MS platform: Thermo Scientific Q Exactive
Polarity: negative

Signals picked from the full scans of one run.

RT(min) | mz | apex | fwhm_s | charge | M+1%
2.59 | 517.302 | 8.5e5 | 12 | - | -
2.59 | 179.038 | 7.7e5 | 21 | - | -
2.59 | 513.307 | 7.5e5 | 9 | - | -
2.59 | 357.207 | 6.5e5 | 2 | - | -
2.59 | 527.250 | 5.4e5 | 6 | - | -
2.60 | 471.260 | 1.5e6 | 12 | - | -
2.60 | 489.235 | 1.4e6 | 13 | - | -
2.60 | 517.266 | 1.2e6 | 10 | - | -
2.60 | 529.266 | 8.9e5 | 14 | - | -
2.60 | 332.180 | 7.4e5 | 7 | - | -
2.60 | 400.205 | 6.9e5 | 8 | - | -
2.60 | 499.219 | 6.4e5 | 2 | - | -
2.60 | 227.056 | 6.1e5 | 3 | - | -
2.60 | 399.166 | 1.6e6 | 12 | - | -
2.60 | 325.166 | 1.5e6 | 16 | - | -
2.60 | 416.238 | 1.0e6 | 7 | - | -
2.60 | 439.197 | 6.8e5 | 9 | - | -
2.61 | 258.106 | 1.6e6 | 8 | - | -
2.61 | 371.135 | 1.6e6 | 9 | - | -
2.61 | 427.233 | 1.4e6 | 14 | - | -
2.61 | 353.161 | 1.3e6 | 16 | - | -
2.61 | 323.151 | 1.3e6 | 14 | - | -
2.61 | 388.990 | 1.1e6 | 3 | - | -
2.61 | 416.201 | 1.0e6 | 10 | - | -
2.61 | 531.280 | 9.2e5 | 13 | - | -
2.61 | 265.108 | 8.1e5 | 9 | - | -
2.61 | 264.130 | 7.0e5 | 5 | - | -
2.61 | 543.281 | 6.7e5 | 4 | - | -
2.61 | 323.114 | 6.5e5 | 4 | - | -
2.61 | 179.108 | 5.3e5 | 5 | - | -
2.61 | 403.270 | 1.5e6 | 7 | - | -
2.61 | 163.076 | 1.4e6 | 9 | - | -
2.61 | 386.191 | 5.9e5 | 4 | - | -
2.61 | 193.087 | 5.9e5 | 6 | - | -
2.61 | 87.045 | 5.8e5 | 7 | - | -
2.62 | 445.199 | 1.6e6 | 4 | - | -
2.62 | 373.224 | 1.4e6 | 14 | - | -
2.62 | 137.097 | 7.6e5 | 8 | - | -
2.62 | 547.276 | 7.5e5 | 9 | - | -
2.62 | 432.233 | 7.4e5 | 7 | - | -
2.62 | 237.077 | 7.3e5 | 10 | - | -
2.62 | 138.020 | 5.4e5 | 4 | - | -
2.62 | 417.177 | 1.6e6 | 12 | - | -
2.62 | 373.046 | 7.8e5 | 6 | - | -
2.62 | 145.051 | 6.2e5 | 6 | - | -
2.62 | 117.019 | 4.9e5 | 2 | - | -
2.63 | 473.275 | 1.6e6 | 11 | - | -
2.63 | 359.136 | 1.6e6 | 12 | - | -
2.63 | 385.151 | 1.5e6 | 12 | - | -
2.63 | 325.129 | 1.4e6 | 14 | - | -
2.63 | 333.229 | 1.3e6 | 5 | - | -
2.63 | 295.155 | 1.1e6 | 12 | - | -
2.63 | 363.203 | 1.0e6 | 9 | - | -
2.63 | 487.219 | 9.5e5 | 14 | - | -
2.63 | 447.188 | 6.1e5 | 8 | - | -
2.63 | 281.103 | 1.6e6 | 11 | - | -
2.63 | 488.247 | 1.6e6 | 4 | - | -
2.63 | 303.109 | 1.5e6 | 10 | - | -
2.63 | 487.255 | 1.5e6 | 12 | - | -
2.63 | 443.193 | 1.4e6 | 12 | - | -
2.63 | 341.125 | 1.4e6 | 27 | - | -
2.63 | 135.045 | 1.2e6 | 7 | - | -
2.63 | 435.224 | 1.1e6 | 7 | - | -
2.63 | 244.127 | 9.6e5 | 7 | - | -
2.63 | 209.082 | 6.7e5 | 8 | - | -
2.63 | 446.203 | 6.0e5 | 2 | - | -
2.63 | 284.159 | 5.8e5 | 8 | - | -
2.63 | 485.204 | 5.8e5 | 4 | - | -
2.64 | 358.196 | 1.3e6 | 10 | - | -
2.64 | 441.213 | 1.2e6 | 14 | - | -
2.64 | 478.227 | 8.2e5 | 5 | - | -
2.64 | 351.145 | 7.7e5 | 12 | - | -
2.64 | 420.233 | 7.1e5 | 4 | - | -
2.64 | 533.297 | 6.2e5 | 9 | - | -
2.64 | 397.151 | 6.1e5 | 5 | - | -
2.64 | 125.061 | 1.7e6 | 9 | - | -
2.64 | 149.061 | 1.0e6 | 7 | - | -
2.64 | 235.098 | 9.9e5 | 5 | - | -
2.64 | 347.135 | 9.4e5 | 9 | - | -
2.65 | 491.250 | 1.3e6 | 7 | - | -
2.65 | 197.118 | 9.3e5 | 9 | - | -
2.65 | 131.071 | 8.5e5 | 6 | - | -
2.65 | 209.118 | 8.0e5 | 7 | - | -
2.65 | 404.237 | 6.5e5 | 7 | - | -
2.65 | 545.297 | 6.1e5 | 4 | - | -
2.65 | 459.188 | 6.0e5 | 8 | - | -
2.65 | 237.113 | 5.6e5 | 6 | - | -
2.65 | 345.228 | 1.6e6 | 8 | - | -
2.65 | 195.066 | 1.4e6 | 6 | - | -
2.65 | 491.359 | 1.3e6 | 4 | - | -
2.65 | 489.270 | 1.2e6 | 8 | - | -
2.65 | 309.135 | 9.9e5 | 12 | - | -
2.65 | 362.191 | 8.5e5 | 6 | - | -
2.65 | 501.235 | 8.4e5 | 14 | - | -
2.65 | 344.180 | 7.6e5 | 12 | - | -
2.65 | 283.083 | 6.4e5 | 4 | - | -
2.65 | 231.124 | 5.8e5 | 10 | - | -
2.65 | 199.170 | 5.6e5 | 3 | - | -
2.66 | 477.271 | 1.2e6 | 8 | - | -
2.66 | 109.066 | 7.5e5 | 6 | - | -
2.66 | 254.112 | 7.0e5 | 4 | - | -
2.66 | 344.144 | 5.9e5 | 5 | - | -
2.66 | 226.117 | 5.3e5 | 3 | - | -
2.66 | 145.014 | 5.1e5 | 3 | - | -
2.66 | 513.234 | 4.3e5 | 2 | - | -
2.66 | 151.076 | 1.4e6 | 7 | - | -
2.66 | 185.046 | 1.3e6 | 7 | - | -
2.66 | 287.223 | 6.8e5 | 4 | - | -
2.66 | 290.133 | 6.6e5 | 5 | - | -
2.66 | 304.148 | 5.5e5 | 5 | - | -
2.67 | 215.165 | 1.7e6 | 6 | - | -
2.67 | 141.056 | 9.9e5 | 10 | - | -
2.67 | 113.024 | 8.7e5 | 6 | - | -
2.67 | 181.087 | 7.8e5 | 7 | - | -
2.67 | 121.066 | 6.9e5 | 6 | - | -
2.67 | 260.122 | 6.7e5 | 10 | - | -
2.67 | 395.244 | 6.0e5 | 5 | - | -
2.67 | 285.098 | 1.7e6 | 13 | - | -
2.67 | 363.167 | 1.4e6 | 11 | - | -
2.67 | 461.250 | 1.3e6 | 5 | 2 | 76
2.67 | 419.193 | 1.2e6 | 8 | - | -
2.67 | 461.276 | 1.1e6 | 8 | - | -
2.67 | 158.061 | 9.5e5 | 8 | - | -
2.67 | 411.204 | 8.4e5 | 6 | - | -
2.67 | 300.154 | 8.0e5 | 10 | - | -
2.67 | 433.245 | 7.8e5 | 5 | - | -
2.67 | 349.151 | 7.8e5 | 2 | - | -
2.67 | 317.197 | 7.7e5 | 10 | - | -
2.67 | 401.146 | 6.7e5 | 6 | - | -
2.67 | 241.039 | 6.2e5 | 2 | - | -
2.67 | 342.164 | 5.5e5 | 2 | - | -
2.67 | 300.117 | 5.2e5 | 3 | - | -
2.67 | 474.242 | 5.2e5 | 4 | - | -
2.68 | 183.066 | 1.7e6 | 8 | - | -
2.68 | 139.076 | 1.7e6 | 8 | - | -
2.68 | 479.374 | 1.7e6 | 4 | - | -
2.68 | 329.234 | 1.6e6 | 8 | - | -
2.68 | 229.072 | 1.4e6 | 26 | - | -
2.68 | 153.056 | 1.3e6 | 10 | - | -
2.68 | 351.218 | 1.2e6 | 6 | - | -
2.68 | 331.213 | 1.2e6 | 8 | - | -
2.68 | 361.224 | 1.1e6 | 9 | - | -
2.68 | 183.103 | 1.0e6 | 10 | - | -
2.68 | 415.162 | 9.8e5 | 12 | - | -
2.68 | 345.119 | 8.4e5 | 13 | - | -
2.68 | 503.251 | 8.2e5 | 13 | - | -
2.68 | 378.141 | 8.1e5 | 4 | - | -
2.68 | 95.050 | 7.5e5 | 8 | - | -
2.68 | 157.087 | 7.2e5 | 7 | - | -
2.68 | 211.061 | 7.1e5 | 6 | - | -
2.68 | 402.186 | 5.3e5 | 3 | - | -
2.68 | 143.035 | 5.0e5 | 7 | - | -
2.68 | 543.281 | 4.8e5 | 2 | - | -
2.68 | 143.071 | 1.6e6 | 62 | - | -
2.68 | 199.061 | 1.4e6 | 7 | - | -
2.68 | 203.093 | 1.3e6 | 6 | - | -
2.68 | 203.056 | 6.5e5 | 8 | - | -
2.69 | 167.071 | 1.3e6 | 9 | - | -
2.69 | 464.331 | 1.3e6 | 3 | - | -
2.69 | 417.251 | 1.2e6 | 6 | - | -
2.69 | 389.147 | 1.1e6 | 5 | - | -
2.69 | 391.162 | 1.0e6 | 5 | - | -
2.69 | 359.245 | 9.5e5 | 12 | - | -
2.69 | 333.192 | 9.4e5 | 7 | - | -
2.69 | 125.097 | 9.1e5 | 10 | - | -
2.69 | 403.161 | 8.9e5 | 12 | - | -
2.69 | 97.030 | 7.2e5 | 6 | - | -
2.69 | 173.082 | 7.1e5 | 6 | - | -
2.69 | 314.242 | 4.9e5 | 3 | - | -
2.69 | 377.183 | 1.7e6 | 4 | - | -
2.69 | 445.209 | 1.7e6 | 6 | - | -
2.69 | 115.040 | 1.7e6 | 10 | - | -
2.69 | 111.045 | 1.6e6 | 7 | - | -
2.69 | 171.066 | 1.4e6 | 7 | - | -
2.69 | 187.061 | 1.3e6 | 11 | - | -
2.69 | 245.140 | 1.2e6 | 9 | - | -
2.69 | 73.029 | 1.1e6 | 12 | - | -
2.69 | 141.092 | 1.1e6 | 5 | - | -
2.69 | 139.040 | 1.0e6 | 7 | - | -
2.69 | 123.082 | 8.4e5 | 6 | - | -
2.69 | 223.098 | 8.0e5 | 10 | - | -
2.69 | 328.149 | 7.9e5 | 5 | - | -
2.69 | 857.519 | 7.4e5 | 2 | - | -
2.69 | 885.550 | 7.2e5 | 3 | - | -
2.69 | 305.125 | 7.0e5 | 4 | - | -
2.69 | 405.250 | 6.6e5 | 4 | - | -
2.69 | 228.096 | 6.4e5 | 3 | - | -
2.69 | 109.030 | 5.0e5 | 3 | - | -
2.70 | 261.098 | 1.7e6 | 6 | - | -
2.70 | 137.061 | 1.3e6 | 9 | - | -
2.70 | 247.119 | 1.1e6 | 5 | - | -
2.70 | 127.077 | 1.1e6 | 7 | - | -
2.70 | 307.140 | 1.0e6 | 3 | - | -
2.70 | 299.027 | 8.4e5 | 2 | - | -
2.70 | 275.150 | 8.3e5 | 7 | - | -
2.70 | 151.040 | 7.6e5 | 9 | - | -
2.70 | 217.108 | 7.3e5 | 12 | - | -
2.70 | 291.145 | 6.9e5 | 3 | - | -
2.70 | 187.134 | 6.4e5 | 3 | - | -
2.70 | 146.025 | 6.1e5 | 3 | - | -
2.70 | 195.103 | 1.6e6 | 7 | - | -
2.70 | 115.076 | 1.4e6 | 8 | - | -
2.70 | 136.892 | 1.1e6 | 2 | - | -
2.70 | 155.108 | 8.5e5 | 5 | - | -
2.71 | 217.072 | 1.7e6 | 4 | - | -
2.71 | 261.135 | 1.3e6 | 7 | - | -
2.71 | 291.065 | 5.9e5 | 4 | - | -
2.71 | 246.107 | 5.1e5 | 5 | - | -
2.71 | 289.085 | 1.1e6 | 3 | - | -
2.71 | 355.249 | 5.5e5 | 5 | - | -
2.72 | 407.148 | 1.5e6 | 4 | - | -
2.72 | 291.101 | 1.4e6 | 3 | - | -
2.72 | 251.069 | 1.4e6 | 3 | - | -
2.72 | 259.155 | 1.2e6 | 9 | - | -
2.72 | 467.206 | 1.1e6 | 3 | - | -
2.72 | 321.148 | 1.1e6 | 2 | - | -
2.72 | 410.201 | 1.1e6 | 5 | - | -
2.72 | 305.116 | 1.0e6 | 2 | - | -
2.72 | 347.127 | 1.0e6 | 3 | - | -
2.72 | 397.164 | 9.9e5 | 2 | - | -
2.72 | 449.194 | 9.2e5 | 3 | - | -
2.72 | 333.111 | 9.0e5 | 3 | - | -
2.72 | 479.206 | 8.9e5 | 3 | - | -
2.72 | 339.122 | 8.9e5 | 3 | - | -
2.72 | 319.177 | 8.0e5 | 5 | - | -
2.72 | 405.132 | 7.9e5 | 3 | - | -
2.72 | 580.363 | 7.7e5 | 2 | - | -
2.72 | 263.070 | 7.6e5 | 3 | - | -
2.72 | 439.211 | 6.4e5 | 2 | - | -
2.72 | 375.121 | 6.3e5 | 3 | - | -
2.72 | 419.148 | 6.3e5 | 2 | - | -
2.72 | 303.101 | 6.0e5 | 2 | - | -
2.72 | 267.101 | 5.6e5 | 3 | - | -
2.72 | 351.105 | 5.4e5 | 3 | - | -
2.72 | 463.175 | 5.0e5 | 3 | - | -
2.72 | 347.091 | 4.8e5 | 3 | - | -
2.72 | 337.107 | 1.7e6 | 4 | - | -
2.72 | 379.153 | 1.6e6 | 4 | - | -
2.72 | 395.184 | 1.6e6 | 3 | - | -
2.72 | 451.211 | 1.6e6 | 3 | 1 | 29
2.72 | 349.106 | 1.6e6 | 4 | - | -
2.72 | 277.085 | 1.3e6 | 3 | - | -
2.72 | 421.164 | 1.3e6 | 3 | - | -
2.72 | 305.080 | 1.3e6 | 3 | - | -
2.72 | 377.137 | 1.1e6 | 3 | - | -
2.72 | 363.158 | 1.1e6 | 3 | - | -
2.72 | 391.153 | 1.1e6 | 3 | - | -
2.72 | 395.148 | 1.0e6 | 4 | - | -
2.72 | 465.226 | 9.9e5 | 3 | - | -
2.72 | 381.169 | 9.8e5 | 3 | - | -
2.72 | 465.190 | 9.7e5 | 3 | - | -
2.72 | 437.195 | 9.6e5 | 3 | - | -
2.72 | 297.111 | 9.5e5 | 2 | - | -
2.72 | 335.091 | 9.4e5 | 3 | - | -
2.72 | 265.085 | 9.2e5 | 3 | - | -
2.72 | 381.133 | 9.2e5 | 4 | - | -
2.72 | 453.227 | 9.0e5 | 2 | - | -
2.72 | 325.143 | 8.8e5 | 3 | - | -
2.72 | 437.159 | 8.8e5 | 4 | - | -
2.72 | 439.283 | 8.6e5 | 3 | - | -
2.72 | 451.175 | 8.5e5 | 3 | - | -
2.72 | 435.179 | 8.2e5 | 3 | - | -
2.72 | 323.163 | 8.0e5 | 2 | - | -
2.72 | 405.168 | 7.9e5 | 2 | - | -
2.72 | 319.096 | 7.9e5 | 3 | - | -
2.72 | 337.216 | 7.4e5 | 4 | - | -
2.72 | 409.200 | 7.3e5 | 3 | - | -
2.72 | 323.108 | 7.2e5 | 3 | - | -
2.72 | 309.075 | 6.4e5 | 3 | - | -
2.72 | 377.174 | 6.4e5 | 2 | - | -
2.72 | 507.237 | 6.0e5 | 2 | - | -
2.72 | 391.117 | 5.8e5 | 3 | - | -
2.72 | 435.143 | 5.7e5 | 3 | - | -
2.72 | 395.165 | 5.6e5 | 2 | - | -
2.72 | 283.096 | 5.2e5 | 4 | - | -
2.72 | 449.159 | 5.2e5 | 3 | - | -
2.72 | 325.106 | 5.1e5 | 4 | - | -
2.72 | 333.147 | 5.0e5 | 3 | - | -
2.72 | 495.237 | 5.0e5 | 2 | - | -
2.72 | 309.148 | 4.9e5 | 3 | - | -
2.72 | 525.249 | 4.8e5 | 3 | - | -
2.72 | 481.186 | 4.8e5 | 3 | - | -
2.72 | 523.232 | 4.8e5 | 2 | - | -
2.72 | 381.205 | 4.7e5 | 1 | - | -
2.72 | 421.128 | 4.5e5 | 3 | - | -
2.72 | 302.206 | 4.4e5 | 4 | - | -
2.72 | 193.027 | 4.4e5 | 2 | - | -
2.73 | 423.180 | 1.7e6 | 4 | - | -
2.73 | 411.180 | 1.4e6 | 3 | - | -
2.73 | 341.138 | 1.4e6 | 3 | - | -
2.73 | 351.158 | 1.1e6 | 3 | - | -
2.73 | 281.116 | 1.1e6 | 3 | - | -
2.73 | 355.153 | 1.1e6 | 3 | - | -
2.73 | 339.158 | 8.6e5 | 3 | - | -
2.73 | 281.080 | 8.1e5 | 4 | - | -
2.73 | 335.163 | 7.7e5 | 3 | - | -
2.73 | 367.117 | 7.7e5 | 3 | - | -
2.73 | 281.097 | 7.5e5 | 3 | - | -
2.73 | 379.189 | 6.6e5 | 3 | - | -
2.73 | 265.121 | 5.3e5 | 3 | - | -
2.73 | 381.114 | 5.1e5 | 3 | - | -
2.73 | 493.221 | 4.8e5 | 2 | - | -
2.73 | 253.067 | 4.8e5 | 2 | - | -
2.73 | 399.179 | 4.5e5 | 3 | - | -
2.73 | 419.184 | 4.4e5 | 2 | - | -
2.73 | 339.103 | 4.4e5 | 3 | - | -
2.73 | 235.074 | 4.1e5 | 3 | - | -
2.73 | 595.290 | 4.0e5 | 3 | - | -
2.73 | 379.117 | 1.5e6 | 4 | - | -
2.73 | 600.324 | 1.4e6 | 4 | 1 | 23
2.73 | 159.066 | 1.4e6 | 7 | - | -
2.73 | 427.170 | 1.3e6 | 3 | - | -
2.73 | 453.282 | 1.3e6 | 5 | - | -
2.73 | 367.153 | 1.2e6 | 4 | - | -
2.73 | 295.132 | 1.0e6 | 3 | - | -
2.73 | 425.159 | 8.3e5 | 3 | - | -
2.73 | 481.221 | 8.3e5 | 3 | - | -
2.73 | 423.143 | 8.0e5 | 4 | - | -
2.73 | 571.290 | 7.6e5 | 3 | - | -
2.73 | 237.090 | 7.1e5 | 3 | - | -
2.73 | 337.123 | 7.1e5 | 3 | - | -
2.73 | 469.222 | 6.8e5 | 3 | - | -
2.73 | 425.177 | 6.2e5 | 3 | - | -
2.73 | 413.195 | 6.0e5 | 3 | - | -
2.73 | 311.108 | 5.9e5 | 2 | - | -
2.73 | 439.175 | 5.7e5 | 3 | - | -
2.73 | 495.201 | 5.5e5 | 3 | - | -
2.73 | 620.338 | 5.3e5 | 3 | - | -
2.73 | 172.041 | 5.2e5 | 3 | - | -
2.73 | 425.196 | 4.8e5 | 4 | - | -
2.74 | 353.174 | 7.7e5 | 3 | - | -
2.74 | 325.087 | 6.5e5 | 3 | - | -
2.74 | 239.051 | 5.3e5 | 2 | - | -
2.74 | 195.043 | 3.5e5 | 6 | - | -
2.74 | 273.171 | 1.2e6 | 5 | - | -
2.74 | 71.014 | 9.9e5 | 7 | - | -
2.74 | 496.269 | 7.6e5 | 3 | - | -
2.74 | 478.295 | 6.6e5 | 4 | - | -
2.74 | 568.268 | 5.3e5 | 4 | - | -
2.74 | 383.208 | 4.0e5 | 3 | - | -
2.74 | 933.535 | 4.0e5 | 2 | - | -
2.74 | 321.184 | 3.4e5 | 2 | - | -
2.75 | 524.300 | 1.5e6 | 5 | - | -
2.75 | 476.279 | 1.1e6 | 4 | - | -
2.75 | 816.533 | 9.5e5 | 39 | 1 | 57
2.75 | 279.064 | 8.2e5 | 4 | - | -
2.75 | 632.302 | 5.6e5 | 5 | - | -
2.75 | 544.318 | 5.0e5 | 4 | - | -
2.75 | 462.287 | 4.9e5 | 5 | - | -
2.75 | 498.263 | 4.1e5 | 4 | - | -
2.75 | 840.533 | 7.6e5 | 15 | 1 | 48
2.75 | 526.296 | 4.6e5 | 3 | - | -
2.75 | 135.895 | 4.1e5 | 5 | - | -
2.76 | 127.017 | 3.0e5 | 23 | - | -
2.76 | 508.342 | 5.0e5 | 4 | - | -
2.76 | 178.051 | 3.3e5 | 6 | - | -
2.76 | 291.145 | 2.4e5 | 4 | - | -
2.76 | 258.179 | 2.2e5 | 2 | - | -
2.77 | 162.843 | 1.5e6 | 7 | - | -
2.77 | 164.840 | 1.3e6 | 7 | - | -
2.78 | 300.985 | 2.2e5 | 17 | - | -
2.78 | 166.835 | 5.8e5 | 6 | - | -
2.78 | 464.302 | 5.2e5 | 20 | - | -
2.78 | 339.210 | 3.5e5 | 16 | - | -
2.78 | 195.030 | 2.6e5 | 5 | - | -
2.78 | 192.067 | 2.1e5 | 5 | - | -
2.79 | 319.241 | 1.2e6 | 18 | - | -
2.79 | 321.238 | 3.5e5 | 16 | - | -
2.79 | 275.481 | 2.8e5 | 21 | - | -
2.79 | 293.207 | 2.1e5 | 13 | - | -
2.79 | 125.946 | 1.5e6 | 26 | - | -
2.79 | 99.926 | 2.7e5 | 5 | - | -
2.80 | 123.949 | 1.6e6 | 26 | - | -
2.80 | 291.210 | 5.4e5 | 20 | - | -
2.80 | 302.982 | 3.4e5 | 22 | - | -
2.80 | 385.482 | 2.6e5 | 17 | - | -
2.80 | 127.944 | 5.6e5 | 26 | - | -
2.80 | 315.210 | 2.2e5 | 14 | - | -
2.82 | 208.935 | 5.2e5 | 27 | - | -
2.84 | 210.932 | 2.1e5 | 27 | - | -
2.84 | 280.237 | 2.6e5 | 16 | - | -
2.84 | 282.252 | 2.4e5 | 26 | - | -
2.85 | 110.917 | 3.3e5 | 24 | - | -
2.85 | 320.245 | 2.4e5 | 16 | - | -
2.86 | 462.990 | 1.2e6 | 28 | - | -
2.86 | 490.490 | 4.4e5 | 23 | - | -
2.86 | 436.488 | 3.6e5 | 23 | - | -
2.86 | 488.493 | 3.4e5 | 22 | - | -
2.86 | 596.496 | 2.7e5 | 24 | - | -
2.86 | 500.321 | 2.2e5 | 12 | - | -
2.86 | 623.997 | 3.0e5 | 22 | - | -
2.86 | 304.237 | 2.5e5 | 16 | - | -
2.87 | 622.998 | 2.6e5 | 23 | - | -
2.87 | 250.977 | 1.2e6 | 27 | - | -
2.87 | 598.493 | 2.2e5 | 18 | - | -
2.88 | 356.983 | 1.5e6 | 26 | - | -
2.88 | 108.920 | 9.2e5 | 26 | - | -
2.88 | 352.989 | 3.4e5 | 23 | - | -
2.88 | 434.491 | 2.9e5 | 20 | - | -
2.88 | 487.494 | 2.4e5 | 20 | - | -
